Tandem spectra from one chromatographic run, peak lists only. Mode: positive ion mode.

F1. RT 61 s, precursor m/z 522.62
(158.97 4.8)
(163.57 1.6)
(177.71 1.7)
(185.13 2.3)
(200.95 1.5)
(221.93 1.7)
(226.95 2.2)
(237.88 1.7)
(252.87 1.6)
(270.31 4.2)
(271.29 1.7)
(271.32 1.7)
(320.86 2.2)
(378.69 1.6)
(430.91 2.1)
(434.22 1.6)
(451.22 1.7)
(481.75 1.6)
(489.30 1.8)
(490.31 1.9)
(499.96 1.7)
(522.60 100.0)

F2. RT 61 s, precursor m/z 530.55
(158.96 5.8)
(161.50 9.7)
(216.92 7.2)
(220.93 9.0)
(226.95 30.9)
(227.95 7.0)
(228.95 8.1)
(246.86 7.2)
(306.90 7.9)
(356.91 6.3)
(397.89 7.9)
(430.91 25.2)
(431.92 8.5)
(494.75 6.3)
(526.83 7.9)
(528.21 10.8)
(528.56 10.6)
(530.31 9.0)
(530.37 8.1)
(530.53 100.0)

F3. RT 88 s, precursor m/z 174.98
(47.75 11.1)
(91.48 11.8)
(97.99 100.0)
(98.50 11.1)
(99.49 32.0)
(101.01 11.3)
(107.00 78.9)
(108.49 28.7)
(112.77 11.5)
(116.01 64.0)
(117.01 10.9)
(124.02 11.3)
(125.01 18.9)
(137.00 61.2)
(138.50 17.0)
(143.98 16.3)
(146.01 66.6)
(147.01 18.3)
(156.96 18.5)
(158.00 13.1)
(158.12 14.4)
(158.96 10.9)

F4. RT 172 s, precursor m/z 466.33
(145.10 8.7)
(173.13 9.3)
(185.13 13.7)
(207.18 9.0)
(224.70 8.7)
(227.14 14.3)
(239.19 8.8)
(321.02 9.0)
(337.26 24.0)
(338.26 17.8)
(371.42 10.0)
(390.75 9.2)
(412.28 69.2)
(413.29 40.5)
(414.29 9.8)
(420.89 9.5)
(424.85 8.7)
(430.29 100.0)
(431.30 30.8)
(447.32 8.8)
(448.31 19.3)
(466.32 13.2)

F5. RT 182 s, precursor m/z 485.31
(162.97 32.1)
(221.00 29.9)
(281.23 33.6)
(317.17 32.1)
(330.89 39.4)
(337.25 29.2)
(353.14 30.7)
(398.09 29.2)
(402.99 29.9)
(412.08 29.2)
(413.26 100.0)
(414.28 35.8)
(427.06 32.1)
(433.70 28.5)
(439.12 62.8)
(444.06 30.7)
(466.32 50.3)
(468.34 38.0)
(470.29 64.9)
(482.24 38.0)
(483.22 28.5)
(483.26 28.5)

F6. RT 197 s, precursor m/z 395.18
(101.00 15.3)
(109.08 10.2)
(129.12 7.9)
(141.96 7.5)
(151.05 10.5)
(162.03 13.2)
(219.01 10.7)
(240.89 8.2)
(249.14 9.8)
(255.94 8.2)
(268.99 8.6)
(316.08 8.4)
(319.08 10.9)
(319.14 8.0)
(320.22 8.0)
(336.17 7.3)
(341.24 7.9)
(354.71 9.8)
(365.91 10.2)
(370.85 9.8)
(395.03 10.2)
(395.17 100.0)

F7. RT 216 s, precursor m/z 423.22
(117.42 9.7)
(118.81 12.5)
(185.07 11.1)
(224.93 8.6)
(250.92 10.7)
(269.03 9.1)
(288.13 9.3)
(288.93 14.2)
(289.10 9.1)
(295.08 10.1)
(327.49 11.5)
(335.15 8.9)
(345.16 10.3)
(349.96 12.1)
(359.83 9.1)
(360.39 8.9)
(392.30 10.7)
(423.07 9.7)
(423.20 100.0)
(423.28 11.9)
(423.34 8.9)
(423.47 10.5)

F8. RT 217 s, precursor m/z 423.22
(135.00 6.9)
(157.08 6.9)
(160.13 7.1)
(196.09 6.9)
(214.91 7.4)
(220.93 9.5)
(249.07 6.6)
(288.92 20.1)
(299.92 9.9)
(300.90 10.4)
(314.16 9.2)
(355.55 7.4)
(361.19 7.4)
(362.22 8.1)
(385.38 8.6)
(392.59 8.4)
(397.69 9.9)
(398.02 9.4)
(421.01 7.1)
(421.26 12.3)
(423.20 100.0)
(423.28 8.1)

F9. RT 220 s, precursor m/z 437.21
(173.16 10.5)
(178.06 9.2)
(188.40 10.7)
(227.95 9.0)
(237.14 8.6)
(243.11 9.8)
(262.91 10.9)
(266.04 9.6)
(277.69 7.9)
(280.04 10.3)
(309.17 8.8)
(309.91 8.2)
(330.16 8.8)
(354.25 12.8)
(358.21 7.9)
(360.91 8.6)
(391.16 7.9)
(396.24 8.6)
(397.11 9.2)
(416.83 9.4)
(435.27 8.6)
(437.19 100.0)

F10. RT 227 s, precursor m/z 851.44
(60.88 5.2)
(257.97 6.5)
(301.00 5.5)
(327.75 5.1)
(328.66 5.2)
(336.04 5.1)
(436.72 5.8)
(437.19 100.0)
(437.47 8.1)
(438.20 47.3)
(439.20 18.6)
(579.11 5.0)
(652.88 5.6)
(658.83 4.8)
(678.02 5.6)
(696.65 6.1)
(751.27 5.0)
(760.50 5.2)
(772.65 6.1)
(772.74 5.5)
(796.30 8.3)

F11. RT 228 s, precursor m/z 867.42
(98.02 6.7)
(158.96 4.5)
(203.57 5.0)
(264.38 5.0)
(391.01 4.4)
(437.18 10.0)
(438.18 6.5)
(438.22 5.7)
(453.16 100.0)
(454.17 25.2)
(455.17 14.6)
(459.22 5.6)
(461.98 4.9)
(600.31 4.4)
(638.70 4.8)
(697.68 4.3)
(714.99 4.3)
(737.28 7.1)
(758.74 4.2)
(766.71 5.9)
(777.83 5.4)
(812.54 5.1)

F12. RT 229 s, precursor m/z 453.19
(173.29 4.7)
(207.10 5.8)
(209.14 5.4)
(293.12 4.5)
(323.23 4.1)
(343.05 5.3)
(353.88 5.9)
(366.92 4.6)
(370.01 5.2)
(404.88 5.2)
(408.84 4.6)
(418.22 4.5)
(442.56 4.4)
(450.08 3.1)
(453.17 100.0)

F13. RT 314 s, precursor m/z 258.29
(52.32 8.8)
(96.09 6.6)
(100.09 5.6)
(107.96 6.9)
(112.08 6.3)
(125.96 6.9)
(126.56 9.2)
(132.07 6.1)
(148.75 6.4)
(149.01 6.6)
(151.29 6.1)
(159.11 7.7)
(166.17 9.0)
(189.16 9.2)
(197.97 6.9)
(198.00 6.8)
(232.94 6.4)
(240.27 7.6)
(244.07 9.3)
(255.66 6.6)
(256.31 6.4)
(258.28 100.0)

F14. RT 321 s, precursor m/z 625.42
(112.63 4.9)
(226.96 14.4)
(235.11 6.1)
(301.23 5.7)
(310.09 5.9)
(318.82 5.9)
(375.20 5.2)
(406.88 5.5)
(442.85 4.7)
(458.46 5.5)
(461.37 5.9)
(489.22 4.7)
(491.82 6.4)
(491.89 5.0)
(505.84 5.7)
(518.78 5.0)
(526.44 5.2)
(531.81 5.4)
(545.76 4.7)
(575.61 5.5)
(622.45 5.2)
(625.39 100.0)

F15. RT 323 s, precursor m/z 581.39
(226.95 8.8)
(230.11 5.9)
(244.12 5.7)
(246.02 6.5)
(287.14 5.9)
(331.22 7.4)
(333.14 7.7)
(349.06 6.6)
(400.96 7.1)
(446.84 6.5)
(465.27 6.0)
(470.88 6.6)
(495.03 5.9)
(503.92 6.2)
(505.11 6.0)
(517.09 5.9)
(519.94 6.3)
(534.98 7.6)
(572.27 7.9)
(581.20 5.7)
(581.37 100.0)
(581.48 7.3)

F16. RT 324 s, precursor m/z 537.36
(187.09 5.5)
(215.11 4.9)
(251.12 5.0)
(265.10 5.2)
(379.86 6.6)
(398.89 6.0)
(402.07 5.9)
(428.87 5.7)
(432.30 5.8)
(452.87 5.4)
(456.79 6.4)
(473.00 6.4)
(490.87 7.0)
(490.95 5.2)
(492.31 7.3)
(496.16 5.2)
(498.49 5.2)
(508.00 8.5)
(515.35 6.0)
(521.36 6.3)
(521.50 5.9)
(537.34 100.0)

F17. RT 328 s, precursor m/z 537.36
(76.55 1.6)
(156.08 2.1)
(169.08 1.5)
(171.06 1.6)
(186.09 3.0)
(202.89 1.6)
(214.12 1.7)
(226.95 3.1)
(244.07 1.8)
(287.15 1.6)
(321.90 1.8)
(389.55 1.9)
(392.95 1.6)
(425.21 1.6)
(457.23 1.9)
(482.05 1.8)
(484.77 1.6)
(507.50 1.6)
(509.88 1.7)
(519.49 1.6)
(533.92 1.5)
(537.34 100.0)

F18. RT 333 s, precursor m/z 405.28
(111.32 2.4)
(125.79 1.8)
(133.06 2.6)
(133.98 2.3)
(188.06 2.3)
(214.08 2.5)
(219.09 2.3)
(272.21 1.8)
(284.96 2.3)
(291.10 2.2)
(293.13 1.9)
(299.19 1.9)
(322.38 2.2)
(327.38 2.0)
(346.46 2.0)
(361.93 2.0)
(374.68 2.2)
(378.19 1.9)
(382.99 2.1)
(394.89 1.9)
(405.18 3.9)
(405.26 100.0)

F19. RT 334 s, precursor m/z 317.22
(100.63 5.6)
(137.10 7.2)
(141.96 6.1)
(160.90 8.8)
(193.12 6.3)
(199.44 7.9)
(203.04 6.1)
(220.93 5.7)
(224.94 5.6)
(253.22 7.5)
(265.09 7.0)
(272.20 8.9)
(273.95 7.0)
(294.97 5.7)
(295.90 6.1)
(297.28 5.4)
(315.12 6.9)
(315.22 19.2)
(315.26 6.1)
(317.16 7.3)
(317.21 100.0)
(317.27 8.3)

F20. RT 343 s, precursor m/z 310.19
(125.13 2.6)
(134.10 3.3)
(153.20 3.2)
(169.12 2.6)
(191.15 3.4)
(193.83 2.9)
(196.10 3.1)
(209.87 3.4)
(236.58 3.4)
(258.86 2.8)
(259.97 3.9)
(267.20 2.6)
(270.02 2.6)
(270.87 3.2)
(280.92 2.7)
(283.10 3.6)
(287.52 4.3)
(301.26 2.9)
(309.98 3.2)
(310.14 3.0)
(310.18 100.0)
(310.33 4.3)

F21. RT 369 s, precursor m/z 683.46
(181.10 7.0)
(226.95 5.4)
(245.01 6.1)
(257.13 6.0)
(301.14 5.3)
(344.87 6.1)
(384.22 6.1)
(392.81 5.4)
(396.00 7.0)
(412.85 5.6)
(419.18 6.4)
(443.22 5.6)
(454.89 5.8)
(471.91 5.7)
(535.35 7.0)
(568.31 6.9)
(581.52 7.9)
(597.33 9.4)
(608.55 6.4)
(621.88 5.7)
(643.75 6.8)
(683.43 100.0)

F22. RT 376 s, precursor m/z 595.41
(91.08 2.2)
(137.14 2.1)
(230.12 2.2)
(248.12 1.9)
(254.11 1.9)
(301.17 2.4)
(320.16 1.9)
(329.42 2.5)
(399.01 2.1)
(404.40 3.3)
(405.44 2.2)
(406.86 2.2)
(492.17 1.9)
(492.76 1.9)
(509.27 3.2)
(521.81 2.3)
(533.90 2.1)
(535.20 1.9)
(552.32 2.2)
(568.78 2.0)
(593.14 2.1)
(595.38 100.0)

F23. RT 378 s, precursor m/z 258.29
(115.09 8.6)
(139.11 5.1)
(139.55 6.5)
(149.10 6.3)
(156.14 4.8)
(170.03 5.2)
(173.06 5.9)
(189.10 6.0)
(190.16 5.9)
(199.00 5.8)
(201.47 5.9)
(214.91 5.4)
(215.02 5.9)
(217.09 5.9)
(217.15 5.1)
(235.08 5.7)
(241.76 6.3)
(245.10 5.6)
(254.65 4.8)
(256.26 5.0)
(256.29 8.9)
(258.28 100.0)

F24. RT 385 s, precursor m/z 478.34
(224.51 5.8)
(228.98 5.7)
(233.91 8.2)
(274.15 6.0)
(303.71 8.8)
(324.91 8.2)
(330.13 6.9)
(343.22 6.0)
(348.87 6.1)
(365.20 8.2)
(376.84 5.8)
(379.21 7.2)
(385.51 7.7)
(410.90 5.8)
(434.26 14.1)
(435.26 6.6)
(436.30 6.3)
(437.31 5.8)
(448.26 6.1)
(450.28 7.7)
(475.32 6.1)
(478.32 100.0)

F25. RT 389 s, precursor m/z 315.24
(114.66 4.3)
(121.10 6.3)
(170.01 4.1)
(203.11 4.7)
(205.13 5.2)
(213.21 4.3)
(220.92 4.4)
(230.96 4.3)
(233.94 6.3)
(235.13 4.5)
(248.89 4.5)
(257.16 4.2)
(264.57 5.2)
(267.93 5.6)
(278.30 5.3)
(289.53 4.8)
(292.92 5.5)
(293.11 4.1)
(299.17 4.4)
(313.21 19.3)
(315.18 9.3)
(315.23 100.0)

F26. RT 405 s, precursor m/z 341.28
(49.33 8.7)
(110.07 8.3)
(128.91 9.8)
(144.10 8.9)
(155.11 9.1)
(157.02 10.6)
(163.07 10.0)
(204.51 14.0)
(248.79 10.9)
(261.15 8.3)
(265.26 11.1)
(271.17 10.4)
(289.92 8.5)
(292.91 9.4)
(295.20 12.1)
(335.06 10.4)
(338.19 9.1)
(339.22 14.0)
(339.25 8.7)
(341.19 9.4)
(341.22 12.5)
(341.27 100.0)

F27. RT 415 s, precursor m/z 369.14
(84.89 6.1)
(91.06 5.9)
(128.11 6.2)
(141.06 5.7)
(158.92 5.9)
(166.08 21.6)
(167.08 20.5)
(181.10 6.7)
(215.08 7.5)
(240.09 5.5)
(243.06 10.5)
(243.94 5.8)
(244.06 6.6)
(250.36 5.9)
(256.13 10.3)
(257.12 7.2)
(261.07 11.5)
(270.31 5.9)
(279.08 14.3)
(280.08 5.7)
(315.96 5.8)
(369.12 100.0)

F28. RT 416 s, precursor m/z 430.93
(133.58 8.3)
(158.96 8.7)
(163.15 8.3)
(226.95 9.3)
(272.44 9.3)
(275.16 8.5)
(277.10 9.1)
(281.03 9.7)
(293.21 9.3)
(311.29 21.7)
(342.24 8.9)
(369.15 9.1)
(387.83 9.3)
(391.11 100.0)
(392.11 31.9)
(393.09 8.9)
(393.14 9.5)
(397.62 11.4)
(429.27 9.1)
(429.32 13.9)
(431.27 9.3)
(431.32 8.9)

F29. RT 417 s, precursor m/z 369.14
(107.05 2.7)
(130.28 3.5)
(153.00 2.7)
(155.02 3.5)
(165.07 13.5)
(166.08 12.8)
(167.08 2.9)
(168.08 4.0)
(179.08 2.7)
(181.10 5.0)
(215.07 2.7)
(243.06 5.5)
(258.56 3.4)
(272.99 2.8)
(279.08 3.8)
(280.27 2.9)
(320.00 3.1)
(327.19 4.4)
(327.23 2.7)
(348.21 2.7)
(348.97 2.9)
(369.13 100.0)

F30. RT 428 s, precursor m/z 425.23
(98.71 4.4)
(107.60 4.4)
(133.11 6.7)
(176.94 3.9)
(234.86 4.7)
(240.14 3.7)
(253.10 4.2)
(288.92 10.3)
(311.15 4.2)
(313.29 4.2)
(333.01 4.7)
(363.95 4.2)
(365.20 6.9)
(365.29 4.0)
(366.29 5.6)
(367.18 5.2)
(385.06 3.8)
(388.60 3.8)
(395.20 3.8)
(407.26 3.8)
(410.52 3.8)
(425.21 100.0)

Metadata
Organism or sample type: Cyanobacteria
Acquired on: maXis
Preparation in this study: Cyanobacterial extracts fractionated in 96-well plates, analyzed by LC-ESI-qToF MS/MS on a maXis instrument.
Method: LC-ESI-qToF MS/MS, maXis
Dataset: Cyanobacteria
MassIVE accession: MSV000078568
